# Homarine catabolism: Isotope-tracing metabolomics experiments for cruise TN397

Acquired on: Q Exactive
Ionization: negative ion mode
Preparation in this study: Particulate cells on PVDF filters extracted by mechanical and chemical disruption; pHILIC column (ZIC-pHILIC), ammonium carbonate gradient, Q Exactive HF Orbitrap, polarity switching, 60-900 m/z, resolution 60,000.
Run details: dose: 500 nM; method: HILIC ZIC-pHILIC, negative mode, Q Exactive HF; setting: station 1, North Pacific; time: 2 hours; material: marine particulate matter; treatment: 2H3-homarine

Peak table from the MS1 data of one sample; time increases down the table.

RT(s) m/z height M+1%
106 84.0192 4.8e5 -
106 93.0083 4.8e5 -
106 189.0777 3.6e5 -
106 116.0243 3.4e5 -
106 119.0240 3.1e5 -
106 161.0461 2.8e5 -
106 179.0568 2.7e5 -
106 112.0505 2.6e5 -
106 137.0459 2.6e5 -
106 140.0456 2.4e5 -
106 133.0397 2.4e5 -
106 98.0348 2.4e5 -
106 127.0502 2.2e5 -
106 148.0620 2.2e5 -
106 94.0399 2.2e5 -
106 190.0729 2.2e5 -
106 146.0351 2.1e5 -
106 152.0457 2.1e5 -
106 117.0197 2.1e5 -
106 164.0458 2.0e5 -
106 94.0035 2.0e5 -
106 120.0193 2.0e5 -
106 216.0889 2.0e5 -
106 109.0509 1.9e5 -
106 166.0616 1.9e5 -
106 123.0189 1.9e5 -
106 158.0464 1.8e5 -
106 115.0502 1.7e5 -
106 112.0394 1.7e5 -
106 204.0886 1.6e5 -
106 193.0725 1.6e5 -
106 150.0300 1.6e5 -
106 146.0463 1.5e5 -
106 178.0616 1.5e5 -
106 188.0573 1.5e5 -
106 85.0396 1.5e5 -
106 154.0613 1.5e5 -
106 149.0824 1.4e5 -
106 110.0712 1.4e5 -
106 110.0236 1.4e5 -
106 123.0302 1.4e5 -
106 126.0298 1.3e5 -
106 126.0663 1.3e5 -
106 178.0728 1.3e5 -
106 147.0303 1.2e5 -
106 142.0401 1.2e5 -
106 243.0998 1.2e5 -
106 143.0354 1.2e5 -
106 201.0890 1.2e5 -
106 192.0887 1.2e5 -
106 96.0192 1.1e5 -
106 68.0242 1.1e5 -
106 215.1047 1.0e5 -
106 151.0504 1.0e5 -
106 137.0711 1.0e5 -
106 139.0616 9.9e4 -
106 230.1047 9.8e4 -
106 158.0352 9.5e4 -
106 177.0412 9.3e4 -
106 141.0659 9.0e4 -
106 176.0936 8.6e4 -
106 152.0821 8.6e4 -
106 149.0348 8.2e4 -
106 168.0771 8.2e4 -
106 143.0816 8.1e4 -
106 165.0406 8.1e4 -
106 241.0844 8.0e4 -
106 229.0844 7.9e4 -
106 119.0488 7.9e4 -
106 217.0843 7.5e4 -
106 170.0466 6.6e4 -
106 189.0888 6.2e4 -
106 92.0130 5.8e4 -
106 148.0701 5.7e4 -
106 187.0980 5.7e4 -
106 149.0712 5.7e4 -
106 172.0509 5.6e4 -
106 157.0114 4.8e4 -
106 252.1006 4.2e4 -
107 300.1820 2.2e5 -
107 115.0291 1.2e5 -
107 182.0466 7.1e4 -
107 179.0344 6.8e4 -
108 137.9396 1.7e5 -
108 107.0489 5.9e4 -
108 124.0587 5.2e4 -
109 213.0891 1.3e5 -
109 255.0876 7.9e4 -
110 224.9848 1.2e5 -
110 157.0862 1.2e5 -
110 211.0973 9.6e4 -
110 160.0835 7.3e4 -
110 129.0448 5.8e4 -
110 375.1302 7.5e4 -
110 165.0913 7.4e4 -
111 149.0599 4.6e5 11
111 137.0234 2.2e5 -
111 199.0067 1.3e5 -
111 154.0865 1.1e5 -
111 199.0977 6.5e4 -
111 172.0702 6.4e4 -
112 129.0548 1.6e5 -
112 158.0544 6.4e4 -
112 169.0864 5.2e4 -
113 180.0330 9.8e4 -
113 248.7664 6.0e4 -
113 117.9276 5.0e4 -
114 215.0926 1.1e5 -
114 287.1290 9.3e4 -
114 131.0605 5.7e4 -
114 176.0649 4.4e4 -
115 107.0240 5.5e5 -
115 171.0114 2.9e5 -
115 305.1243 2.3e5 -
115 202.0731 2.0e5 -
115 135.0302 1.6e5 -
115 139.0503 1.5e5 -
115 151.0617 1.5e5 -
115 138.0187 1.4e5 -
115 187.0732 1.0e5 -
115 149.0541 8.0e4 -
115 82.9598 7.8e4 -
115 228.0697 6.5e4 -
115 179.0933 5.9e4 -
115 99.0440 4.4e4 -
116 89.0133 3.2e5 -
116 135.0554 2.5e5 -
116 119.0604 2.5e5 -
116 94.0287 2.4e5 -
116 183.0670 1.4e5 -
116 122.0713 1.4e5 -
116 156.0559 1.2e5 -
116 155.0353 1.2e5 -
116 117.0447 1.1e5 -
116 105.9823 1.0e5 -
116 132.0387 1.0e5 -
116 191.0570 1.0e5 -
116 159.0304 7.6e4 -
116 205.0728 7.2e4 -
116 92.0130 6.8e4 -
116 106.0969 6.4e4 -
116 103.0290 6.0e4 -
116 249.1778 5.9e4 -
116 241.0720 5.1e4 -
116 97.0509 4.4e4 -
117 61.0174 4.5e5 -
117 108.0322 5.8e4 -
117 136.8907 5.5e4 -
118 91.0389 6.2e4 -
119 131.0704 2.6e5 -
119 170.9962 7.2e4 -
120 213.0435 1.1e5 -
120 98.0236 4.7e5 -
120 85.0032 2.7e5 -
120 96.0080 2.2e5 -
120 72.9919 1.8e5 -
120 100.0029 8.3e4 -
120 102.0186 7.2e4 -
121 199.6064 1.1e5 -
122 291.1089 1.8e5 -
122 399.2151 6.1e4 -
122 113.0597 5.1e4 -
122 79.9562 4.2e4 -
123 135.9441 4.4e5 -
123 245.1032 1.8e5 -
123 173.1178 5.9e4 -
123 222.9697 4.5e4 -
124 112.0505 2.7e5 -
124 149.0348 5.0e4 -
125 199.1048 2.9e5 -
125 237.0892 9.3e4 -
126 162.0777 2.7e5 -
126 431.2440 2.4e5 38
126 213.0892 1.6e5 -
126 398.2103 1.5e5 -
126 164.0823 1.4e5 -
126 94.0035 1.2e5 -
126 228.0889 1.2e5 -
126 223.0737 5.4e4 -
126 103.0290 5.3e4 -
127 108.0556 5.3e5 -
127 215.1180 5.3e5 -
127 186.0779 4.5e5 -
127 138.0664 4.4e5 -
127 175.0619 4.3e5 -
127 67.0289 4.0e5 -
127 65.9974 3.8e5 -
127 146.0715 3.8e5 -
127 162.0665 3.8e5 -
127 172.0622 3.8e5 -
127 121.0397 3.7e5 -
127 134.0714 3.7e5 -
127 177.0776 3.6e5 -
127 149.0460 3.4e5 -
127 144.0558 3.1e5 -
127 173.0826 3.0e5 -
127 161.0825 2.7e5 -
127 99.0188 2.7e5 -
127 198.0781 2.6e5 -
127 104.0243 2.3e5 -
